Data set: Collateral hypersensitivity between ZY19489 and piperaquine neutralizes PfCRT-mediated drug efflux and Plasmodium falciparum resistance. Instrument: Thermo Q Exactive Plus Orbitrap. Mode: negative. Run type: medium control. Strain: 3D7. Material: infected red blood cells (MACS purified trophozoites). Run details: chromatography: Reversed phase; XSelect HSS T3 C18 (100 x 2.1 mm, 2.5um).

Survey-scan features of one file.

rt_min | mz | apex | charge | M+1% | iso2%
18.33 | 331.174 | 1.7e6 | 1 | 2 | 26
18.33 | 308.149 | 9.0e5 | 1 | 14 | -
18.34 | 453.298 | 1.2e7 | 1 | 27 | 4
18.34 | 475.280 | 2.0e6 | 1 | 26 | 4
18.37 | 258.171 | 1.8e6 | 1 | 14 | -
18.37 | 272.151 | 8.7e5 | 1 | 15 | -
18.42 | 302.198 | 1.0e6 | 1 | 17 | -
18.43 | 296.187 | 5.2e6 | 1 | 18 | -
18.44 | 346.186 | 9.1e5 | 1 | 14 | 12
18.45 | 274.203 | 1.4e6 | 1 | 16 | -
18.51 | 270.172 | 1.1e6 | 1 | 17 | -
18.53 | 282.172 | 1.0e6 | 1 | 17 | -
18.54 | 264.198 | 2.2e6 | 1 | 18 | 1
18.57 | 311.198 | 1.8e6 | 1 | 17 | -
18.62 | 298.203 | 1.7e7 | 1 | 17 | 1
18.62 | 334.180 | 1.4e6 | 1 | 18 | 30
18.62 | 342.229 | 1.4e6 | - | - | -
18.63 | 307.156 | 2.7e6 | 1 | 18 | 1
18.63 | 268.192 | 1.4e6 | 1 | 15 | -
18.63 | 343.133 | 1.2e6 | 1 | 18 | 33
18.68 | 268.156 | 1.2e6 | 1 | 15 | -
18.68 | 258.172 | 7.8e5 | 1 | 15 | -
18.74 | 282.208 | 1.6e6 | 1 | 18 | -
18.77 | 280.192 | 7.4e6 | 1 | 17 | 1
18.81 | 295.203 | 9.1e5 | 1 | 18 | -
18.82 | 399.324 | 6.9e6 | 1 | 24 | 3
18.82 | 375.279 | 2.3e6 | 1 | 21 | 32
18.82 | 339.302 | 2.0e6 | 1 | 20 | 2
18.85 | 306.193 | 3.0e6 | 1 | 16 | 1
18.87 | 266.213 | 8.3e5 | 1 | 20 | -
18.88 | 316.214 | 1.3e6 | 1 | 18 | -
18.90 | 296.187 | 5.4e6 | 1 | 17 | 1
19.01 | 342.229 | 5.2e6 | 1 | 19 | 2
19.01 | 318.185 | 1.9e6 | 1 | 18 | 34
19.02 | 282.208 | 3.6e6 | 1 | 16 | 1
19.04 | 395.292 | 8.6e5 | 1 | 24 | -
19.05 | 343.261 | 1.1e6 | 1 | 19 | -
19.10 | 335.212 | 8.5e5 | 1 | 14 | 34
19.11 | 281.224 | 2.2e6 | 1 | 18 | -
19.11 | 384.240 | 9.5e5 | 1 | 21 | -
19.13 | 385.272 | 2.9e6 | 1 | 22 | 2
19.15 | 310.203 | 7.8e6 | 1 | 19 | 1
19.18 | 399.323 | 8.1e6 | 1 | 24 | 3
19.18 | 375.279 | 3.2e6 | 1 | 22 | 33
19.18 | 381.277 | 1.0e6 | 1 | 22 | -
19.18 | 328.214 | 8.4e5 | 1 | 19 | -
19.19 | 312.291 | 4.4e6 | 1 | 20 | 2
19.23 | 396.324 | 1.8e6 | 1 | 25 | 3
19.24 | 326.234 | 2.7e6 | 1 | 19 | -
19.24 | 266.213 | 8.6e5 | 1 | 19 | -
19.25 | 280.192 | 3.6e6 | 1 | 18 | 2
19.25 | 354.229 | 3.5e6 | 1 | 21 | 2
19.25 | 340.214 | 1.4e6 | 1 | 20 | -
19.26 | 383.256 | 1.2e6 | 1 | 23 | -
19.27 | 282.208 | 4.5e6 | 1 | 18 | 1
19.27 | 391.979 | 1.4e6 | 1 | 8 | 37
19.27 | 402.007 | 1.0e6 | 1 | 8 | -
19.27 | 344.245 | 8.9e5 | 1 | 19 | -
19.28 | 416.023 | 1.3e7 | 1 | 10 | 5
19.30 | 295.203 | 1.0e6 | 1 | 18 | -
19.30 | 331.180 | 8.2e5 | - | - | -
19.33 | 296.187 | 5.7e6 | 1 | 17 | 1
19.35 | 256.192 | 1.3e6 | 1 | 14 | -
19.36 | 312.292 | 4.8e6 | 1 | 21 | 2
19.36 | 369.240 | 4.8e6 | 1 | 21 | -
19.36 | 309.219 | 8.5e5 | 1 | 19 | -
19.38 | 348.266 | 3.4e6 | 1 | 22 | 2
19.38 | 384.243 | 1.3e6 | 1 | 19 | 30
19.39 | 353.245 | 3.5e6 | 1 | 20 | 2
19.42 | 318.185 | 2.4e6 | 1 | 18 | 31
19.42 | 276.161 | 1.3e6 | 1 | 17 | -
19.43 | 342.229 | 3.4e6 | 1 | 20 | 2
19.43 | 343.261 | 2.3e6 | 1 | 21 | 2
19.43 | 269.188 | 1.5e6 | 1 | 16 | -
19.43 | 305.165 | 1.2e6 | 1 | 16 | 30
19.46 | 326.235 | 1.2e6 | 1 | 20 | -
19.47 | 350.235 | 1.2e6 | 1 | 22 | -
19.47 | 389.259 | 8.2e5 | 1 | 20 | 30
19.48 | 314.198 | 9.3e5 | 1 | 16 | -
19.48 | 264.197 | 1.0e6 | 1 | 18 | -
19.49 | 265.229 | 4.9e6 | 1 | 17 | 1
19.50 | 380.245 | 1.4e6 | 1 | 25 | -
19.50 | 341.245 | 1.3e6 | 1 | 20 | -
19.52 | 300.219 | 9.0e5 | 1 | 20 | -
19.53 | 388.325 | 4.0e6 | 1 | 22 | 2
19.53 | 387.328 | 9.9e5 | 1 | 20 | 90
19.53 | 422.295 | 9.5e5 | 1 | 17 | -
19.54 | 326.307 | 2.9e7 | 1 | 22 | 2
19.55 | 367.261 | 6.9e7 | 1 | 23 | 3
19.55 | 735.529 | 3.4e6 | 1 | 44 | 10
19.55 | 473.285 | 3.3e6 | 1 | 22 | 3
19.55 | 472.289 | 1.7e6 | - | - | -
19.55 | 382.261 | 1.2e6 | 1 | 23 | -
19.56 | 362.235 | 2.4e6 | 1 | 23 | 2
19.56 | 730.503 | 1.0e6 | 1 | 42 | 10
19.57 | 395.292 | 5.7e6 | 1 | 23 | 3
19.57 | 408.240 | 1.7e6 | 1 | 25 | -
19.57 | 256.192 | 1.6e6 | 1 | 17 | -
19.57 | 398.211 | 1.2e6 | 1 | 22 | 29
19.57 | 366.303 | 1.1e6 | - | - | -
19.57 | 384.195 | 1.0e6 | 1 | 24 | 37
19.57 | 403.238 | 9.0e5 | - | - | -
19.60 | 677.487 | 9.1e5 | 1 | 36 | 8
19.61 | 371.248 | 1.0e6 | 1 | 32 | 32
19.62 | 309.219 | 3.3e6 | 1 | 19 | -
19.62 | 268.192 | 2.7e6 | 1 | 16 | -
19.62 | 299.235 | 1.5e6 | 1 | 19 | -
19.62 | 383.256 | 1.3e6 | 1 | 21 | -
19.62 | 335.271 | 1.0e6 | 1 | 22 | -
19.63 | 345.196 | 5.2e6 | 1 | 18 | 31
19.63 | 369.240 | 2.9e6 | 1 | 20 | -
19.65 | 391.275 | 1.1e6 | 1 | 22 | 31
19.65 | 415.319 | 8.0e5 | 1 | 25 | -
19.66 | 394.261 | 4.5e6 | 1 | 23 | 3
19.67 | 334.240 | 1.5e6 | 1 | 23 | -
19.67 | 370.216 | 1.0e6 | 1 | 23 | 33
19.68 | 316.250 | 1.5e6 | 1 | 18 | -
19.71 | 280.192 | 4.6e6 | 1 | 19 | 1
19.71 | 329.245 | 8.2e5 | 1 | 18 | -
19.73 | 282.208 | 2.9e6 | 1 | 18 | -
19.74 | 354.230 | 6.0e6 | 1 | 21 | 2
19.74 | 330.185 | 1.2e6 | 1 | 16 | 33
19.75 | 342.229 | 4.9e6 | 1 | 19 | 2
19.75 | 318.185 | 1.8e6 | 1 | 17 | 32
19.75 | 337.287 | 1.7e6 | 1 | 21 | -
19.76 | 270.208 | 1.2e6 | 1 | 16 | -
19.76 | 328.214 | 7.9e5 | 1 | 18 | -
19.77 | 326.307 | 1.8e7 | 1 | 22 | 2
19.77 | 388.325 | 2.7e6 | 1 | 22 | 2
19.79 | 409.344 | 2.4e6 | 1 | 25 | 3
19.79 | 437.339 | 1.8e6 | 1 | 26 | 3
19.79 | 357.313 | 1.4e6 | 1 | 23 | -
19.79 | 252.161 | 1.1e6 | 1 | 16 | -
19.79 | 277.145 | 8.2e5 | 1 | 16 | -
19.81 | 349.227 | 8.2e5 | - | - | -
19.82 | 381.277 | 3.9e6 | 1 | 22 | 3
19.83 | 254.213 | 2.4e6 | 1 | 16 | -
19.85 | 341.245 | 1.2e6 | 1 | 19 | -
19.85 | 343.261 | 8.4e5 | 1 | 20 | -
19.88 | 453.371 | 2.3e6 | 1 | 27 | 4
19.88 | 332.188 | 1.0e6 | 1 | 19 | -
19.89 | 336.202 | 2.3e6 | 1 | 13 | -
19.89 | 335.205 | 1.2e6 | 1 | 10 | 24
19.90 | 292.194 | 8.6e5 | 1 | 12 | 21
19.90 | 461.361 | 7.8e5 | 1 | 25 | -
19.91 | 316.250 | 2.0e6 | 1 | 19 | -
19.91 | 565.423 | 1.3e6 | 1 | 35 | -
19.92 | 277.181 | 2.8e6 | 1 | 18 | -
19.92 | 370.216 | 1.6e6 | 1 | 21 | 32
19.93 | 394.261 | 6.1e6 | 1 | 24 | 2
19.94 | 312.219 | 1.5e6 | 1 | 20 | -
19.95 | 282.208 | 4.3e6 | 1 | 18 | -
19.95 | 277.145 | 2.7e6 | 1 | 17 | -
19.95 | 272.224 | 1.6e6 | 1 | 16 | -
19.95 | 360.240 | 1.4e6 | 1 | 21 | -
19.95 | 308.201 | 1.2e6 | 1 | 16 | 32
19.96 | 321.219 | 1.2e6 | 1 | 21 | -
19.97 | 396.276 | 4.0e6 | 1 | 25 | 3
19.97 | 372.232 | 1.3e6 | 1 | 25 | 33
20.05 | 413.303 | 1.1e6 | 1 | 25 | -
20.05 | 257.167 | 8.4e5 | 1 | 15 | -
20.07 | 263.213 | 5.2e6 | 1 | 17 | 1
20.07 | 343.261 | 1.1e6 | 1 | 19 | -
20.07 | 299.190 | 9.9e5 | 1 | 16 | 32
20.08 | 428.875 | 3.4e6 | 1 | 11 | 83
20.08 | 488.896 | 3.2e6 | 1 | 12 | 78
20.08 | 464.851 | 2.1e6 | 1 | 10 | 95
20.08 | 426.878 | 1.8e6 | 1 | 10 | -
20.08 | 486.899 | 1.7e6 | 1 | 12 | -
20.08 | 432.869 | 1.2e6 | 1 | 11 | 24
20.08 | 492.890 | 1.1e6 | 1 | 12 | 24
20.08 | 468.845 | 1.1e6 | 1 | 10 | 35
20.08 | 391.275 | 1.0e6 | 1 | 22 | 30
20.08 | 462.855 | 9.7e5 | 1 | 8 | -
20.08 | 332.245 | 9.6e5 | 1 | 18 | -
20.11 | 371.329 | 6.3e6 | 1 | 23 | 3
20.11 | 430.366 | 1.0e6 | 1 | 24 | -
20.12 | 404.282 | 1.0e6 | 1 | 27 | -
20.13 | 409.308 | 1.6e6 | 1 | 27 | -
20.14 | 554.528 | 9.3e5 | 1 | 37 | -
20.14 | 282.208 | 1.4e7 | 1 | 17 | 1
20.14 | 342.229 | 6.7e6 | 1 | 19 | 2
20.14 | 328.214 | 1.4e6 | 1 | 18 | -
20.15 | 318.185 | 5.3e6 | 1 | 17 | 33
20.15 | 284.224 | 3.5e6 | 1 | 18 | -
20.15 | 335.212 | 1.6e6 | 1 | 16 | 34
20.15 | 277.145 | 1.5e6 | 1 | 19 | -
20.15 | 299.235 | 1.2e6 | 1 | 17 | -
20.16 | 324.219 | 2.6e6 | 1 | 19 | -
20.20 | 292.193 | 1.8e6 | 1 | 18 | -
20.21 | 425.303 | 2.9e6 | 1 | 25 | 3
20.21 | 332.224 | 2.1e6 | 1 | 21 | -
20.21 | 344.245 | 1.7e6 | 1 | 20 | -
20.21 | 320.201 | 1.2e6 | 1 | 17 | 32
20.21 | 394.308 | 1.1e6 | 1 | 25 | -
20.21 | 401.259 | 9.9e5 | - | - | -
20.21 | 370.264 | 8.7e5 | 1 | 20 | 31
20.22 | 387.243 | 1.1e6 | 1 | 18 | 31
20.23 | 351.266 | 5.8e6 | 1 | 22 | 2
20.26 | 393.277 | 8.8e5 | 1 | 24 | -
20.28 | 356.245 | 4.0e6 | 1 | 21 | 4
20.29 | 332.201 | 7.7e5 | 1 | 17 | 33
20.31 | 411.288 | 1.3e6 | 1 | 26 | 3
20.31 | 568.544 | 7.9e5 | 1 | 38 | 7
20.34 | 326.235 | 1.4e7 | 1 | 20 | 2
20.34 | 369.277 | 1.4e6 | 1 | 21 | -
20.36 | 389.259 | 2.9e6 | 1 | 18 | 31
20.36 | 453.371 | 2.6e6 | 1 | 28 | 4
20.36 | 463.319 | 2.4e6 | 1 | 27 | 4
20.36 | 439.275 | 1.8e6 | 1 | 26 | 30
20.37 | 413.303 | 4.3e6 | 1 | 25 | 3
20.39 | 423.324 | 1.7e6 | 1 | 25 | 3
20.39 | 270.208 | 3.0e6 | 1 | 16 | -
20.40 | 265.149 | 1.8e6 | 1 | 13 | 5
20.43 | 357.277 | 7.7e5 | 1 | 22 | -
20.44 | 399.288 | 4.0e6 | 1 | 23 | 3
20.45 | 375.243 | 8.1e5 | 1 | 19 | 30
20.49 | 343.298 | 1.5e6 | 1 | 21 | -
20.50 | 340.250 | 1.7e6 | 1 | 20 | -
20.50 | 440.259 | 1.2e6 | 1 | 28 | 34
20.50 | 404.282 | 1.0e6 | 1 | 23 | 6
20.52 | 438.360 | 1.6e6 | 1 | 29 | 4
20.53 | 340.214 | 1.2e6 | 1 | 20 | -
20.54 | 280.193 | 9.8e5 | 1 | 18 | -
20.55 | 425.304 | 1.0e6 | 1 | 24 | -
20.55 | 469.439 | 9.3e5 | 1 | 32 | 5
20.57 | 344.245 | 7.9e5 | 1 | 22 | -
20.59 | 463.319 | 1.4e6 | 1 | 27 | -
20.59 | 439.275 | 7.9e5 | 1 | 25 | 31
20.62 | 298.203 | 1.3e6 | 1 | 17 | -
20.63 | 455.387 | 8.1e5 | 1 | 27 | -
20.69 | 457.402 | 7.9e5 | 1 | 31 | -
20.73 | 412.272 | 1.2e6 | 1 | 24 | -
20.74 | 386.293 | 1.5e6 | 1 | 23 | 4
20.74 | 284.224 | 7.8e5 | 1 | 17 | -
20.77 | 385.309 | 2.3e6 | 1 | 23 | 3
20.78 | 311.170 | 7.8e5 | 1 | 19 | -
20.79 | 455.423 | 2.3e6 | 1 | 29 | 4
20.79 | 441.335 | 1.1e6 | 1 | 25 | -
20.84 | 391.290 | 5.0e6 | 1 | 24 | 2
20.85 | 449.304 | 8.7e5 | 1 | 27 | -
20.89 | 455.387 | 4.8e6 | 1 | 29 | 4
20.89 | 431.342 | 1.7e6 | 1 | 28 | 33
20.93 | 438.360 | 4.1e6 | 1 | 29 | 4
20.93 | 414.316 | 8.5e5 | - | - | -
20.94 | 481.402 | 1.2e6 | 1 | 30 | 4
20.95 | 284.224 | 3.6e6 | 1 | 17 | 1
20.99 | 371.293 | 1.7e6 | 1 | 21 | -
21.00 | 296.224 | 1.3e6 | 1 | 18 | -
21.06 | 400.308 | 2.0e6 | 1 | 24 | 3
21.07 | 354.266 | 9.3e5 | 1 | 23 | -
21.09 | 283.240 | 2.9e6 | 1 | 17 | -
21.10 | 293.180 | 1.0e6 | 1 | 15 | 5
21.13 | 325.185 | 8.8e5 | 1 | 19 | 5
21.14 | 344.245 | 4.3e6 | 1 | 20 | 2
21.14 | 284.224 | 7.9e5 | - | - | -
21.17 | 428.351 | 1.4e6 | 1 | 24 | 3
21.20 | 413.376 | 3.6e6 | 1 | 27 | 3
21.21 | 397.309 | 1.6e6 | 1 | 25 | 2
21.28 | 481.402 | 1.4e6 | 1 | 30 | 5
21.30 | 400.308 | 6.2e6 | 1 | 25 | 3
21.30 | 376.264 | 1.7e6 | 1 | 20 | 31
21.31 | 415.319 | 1.9e6 | 1 | 21 | 8
21.31 | 272.224 | 1.6e6 | 1 | 17 | -
21.31 | 493.330 | 1.2e6 | 1 | 28 | 6
21.32 | 457.402 | 2.7e6 | 1 | 28 | 4
21.32 | 433.358 | 1.9e6 | 1 | 27 | 31
21.32 | 432.386 | 1.2e6 | 1 | 32 | 5
21.32 | 405.306 | 9.2e5 | - | - | -
21.33 | 438.360 | 9.8e6 | 1 | 29 | 4
21.33 | 414.316 | 1.7e6 | - | - | -
21.35 | 371.293 | 1.2e6 | 1 | 22 | -
21.37 | 255.234 | 3.0e6 | 1 | 18 | 1
21.37 | 319.229 | 9.3e5 | 1 | 23 | -
21.42 | 427.319 | 8.2e5 | 1 | 25 | -
21.43 | 413.376 | 7.3e6 | 1 | 26 | 4
21.43 | 475.394 | 1.6e6 | 1 | 27 | 4
21.43 | 290.177 | 9.1e5 | 1 | 19 | -
21.47 | 397.309 | 8.5e5 | 1 | 24 | -
21.50 | 272.224 | 8.6e5 | 1 | 16 | -
21.55 | 415.319 | 2.3e6 | 1 | 25 | 4
21.55 | 391.276 | 1.8e6 | 1 | 22 | 32
21.59 | 457.402 | 8.0e5 | 1 | 27 | 5
21.62 | 427.392 | 2.6e7 | 1 | 28 | 4
21.62 | 489.410 | 5.2e6 | 1 | 27 | 4
21.62 | 523.379 | 1.4e6 | 1 | 27 | 3
21.62 | 254.250 | 1.2e6 | 1 | 17 | -
21.62 | 488.413 | 1.2e6 | - | - | -
21.62 | 455.387 | 8.6e5 | 1 | 28 | 4
21.63 | 483.382 | 1.3e6 | 1 | 32 | -
21.66 | 284.224 | 3.2e6 | 1 | 17 | 1
21.69 | 283.265 | 2.8e6 | - | - | -
21.70 | 469.439 | 3.0e6 | 1 | 31 | 5
21.74 | 413.376 | 8.6e6 | 1 | 27 | 4
21.75 | 475.394 | 1.5e6 | 1 | 26 | 4
21.79 | 483.382 | 1.8e6 | 1 | 28 | 5
21.81 | 413.304 | 8.6e5 | 1 | 25 | 4
22.03 | 427.392 | 3.0e7 | 1 | 28 | 4
22.03 | 489.410 | 6.1e6 | 1 | 25 | 4
22.03 | 488.413 | 1.4e6 | - | - | -
22.04 | 254.250 | 1.7e6 | 1 | 17 | 1
22.04 | 523.379 | 1.6e6 | 1 | 26 | 3
22.04 | 509.395 | 8.5e5 | 1 | 28 | 6
22.09 | 281.249 | 1.3e6 | 1 | 21 | 2
22.10 | 415.319 | 2.8e6 | 1 | 24 | -
22.10 | 391.276 | 1.1e6 | 1 | 21 | 34
22.11 | 355.298 | 1.1e6 | 1 | 21 | -
22.12 | 471.382 | 7.8e5 | 1 | 29 | 5
22.29 | 318.245 | 2.1e6 | 1 | 22 | 2
22.35 | 457.403 | 9.0e5 | 1 | 28 | 4
22.41 | 473.284 | 8.1e6 | 1 | 31 | 5
